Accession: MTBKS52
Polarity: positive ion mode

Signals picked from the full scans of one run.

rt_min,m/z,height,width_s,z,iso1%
14.31,598.358,4.6e1,4,-,-
14.31,895.364,4.5e1,5,-,-
14.31,653.247,2.2e1,6,-,-
14.31,676.375,1.7e1,4,-,-
14.32,673.365,7.1e1,5,-,-
14.32,894.388,3.7e1,5,-,-
14.32,487.328,2.8e1,5,-,-
14.32,115.971,1.6e1,7,-,-
14.33,141.982,3.5e1,5,-,-
14.33,140.996,3.0e1,3,-,-
14.33,527.208,1.9e1,4,-,-
14.34,243.877,3.1e1,9,-,-
14.35,537.154,6.2e1,3,-,-
14.35,536.145,4.3e1,8,-,-
14.36,639.082,4.7e1,7,-,-
14.36,607.138,2.2e1,3,-,-
14.37,270.589,5.6e1,5,-,-
14.37,536.154,3.7e1,5,-,-
14.37,527.200,3.3e1,4,-,-
14.37,182.963,3.0e1,5,-,-
14.37,1018.371,2.4e1,7,-,-
14.38,1023.357,8.0e1,6,-,-
14.38,271.584,3.4e1,5,-,-
14.38,145.954,2.2e1,6,-,-
14.38,100.020,1.4e1,5,-,-
14.38,1504.597,3.1e1,7,-,-
14.38,510.199,2.2e1,5,-,-
14.38,917.419,2.1e1,9,-,-
14.38,537.653,1.5e1,6,-,-
14.39,502.184,8.0e1,5,-,-
14.39,537.161,5.4e1,5,-,-
14.39,223.987,1.7e1,7,-,-
14.40,291.596,4.5e1,14,-,-
14.40,1024.360,3.8e1,6,-,-
14.40,493.181,3.0e1,5,-,-
14.40,503.688,2.4e1,7,-,-
14.40,304.962,2.4e1,11,-,-
14.40,917.436,2.2e1,5,-,-
14.41,143.965,4.5e1,8,-,-
14.41,634.363,2.1e1,4,-,-
14.41,543.346,1.7e1,4,-,-
14.42,184.984,5.9e1,13,-,-
14.42,269.087,3.3e1,9,-,-
14.42,731.388,2.2e1,4,-,-
14.42,1122.289,2.1e1,4,-,-
14.43,507.227,5.5e1,4,-,-
14.43,780.263,3.2e1,12,-,-
14.43,512.690,2.9e1,4,-,-
14.43,1043.347,2.7e1,9,-,-
14.43,101.076,2.2e1,19,-,-
14.43,1121.271,2.2e1,6,-,-
14.43,607.134,2.1e1,5,-,-
14.44,503.190,5.9e1,14,-,-
14.44,948.445,4.6e1,13,1,50
14.44,1503.592,4.4e1,8,-,-
14.44,1019.370,3.4e1,9,-,-
14.44,641.072,3.1e1,10,-,-
14.44,1020.360,2.8e1,4,-,-
14.44,1026.367,2.3e1,6,-,-
14.44,537.152,6.0e1,5,-,-
14.44,141.986,3.1e1,5,-,-
14.44,337.253,1.8e1,6,-,-
14.44,1559.493,1.6e1,12,-,-
14.45,1503.566,5.2e1,10,-,-
14.45,1025.340,3.1e1,6,-,-
14.45,182.966,3.0e1,5,-,-
14.45,243.882,2.7e1,5,-,-
14.45,618.378,2.3e1,8,-,-
14.45,649.365,1.8e1,5,-,-
14.46,543.151,3.5e1,11,-,-
14.46,541.653,1.9e1,5,-,-
14.46,1027.368,1.5e1,4,-,-
14.47,352.306,6.4e1,5,-,-
14.47,502.688,4.3e1,12,-,-
14.47,1505.583,3.8e1,9,-,-
14.47,616.369,3.2e1,3,-,-
14.47,503.698,2.9e1,6,-,-
14.47,291.098,2.9e1,2,-,-
14.47,514.286,2.6e1,4,-,-
14.47,493.691,2.1e1,6,2,86
14.47,600.374,1.9e1,3,-,-
14.48,140.995,3.2e1,14,-,-
14.48,781.266,3.0e1,10,-,-
14.48,521.198,2.7e1,7,-,-
14.48,367.167,2.6e1,3,-,-
14.48,1043.340,2.5e1,4,1,73
14.49,764.397,6.1e1,3,-,-
14.49,539.654,3.0e1,12,-,-
14.49,512.681,2.5e1,3,-,-
14.49,501.189,2.3e1,3,-,-
14.49,781.748,2.1e1,7,-,-
14.49,1077.294,2.0e1,6,-,-
14.49,1123.299,1.9e1,5,-,-
14.49,615.352,3.6e1,6,-,-
14.49,735.414,2.2e1,5,-,-
14.49,508.465,1.8e1,6,-,-
14.50,512.193,5.5e1,9,-,-
14.50,186.980,3.1e1,11,-,-
14.51,542.161,5.2e1,7,-,-
14.51,510.201,1.9e1,5,-,-
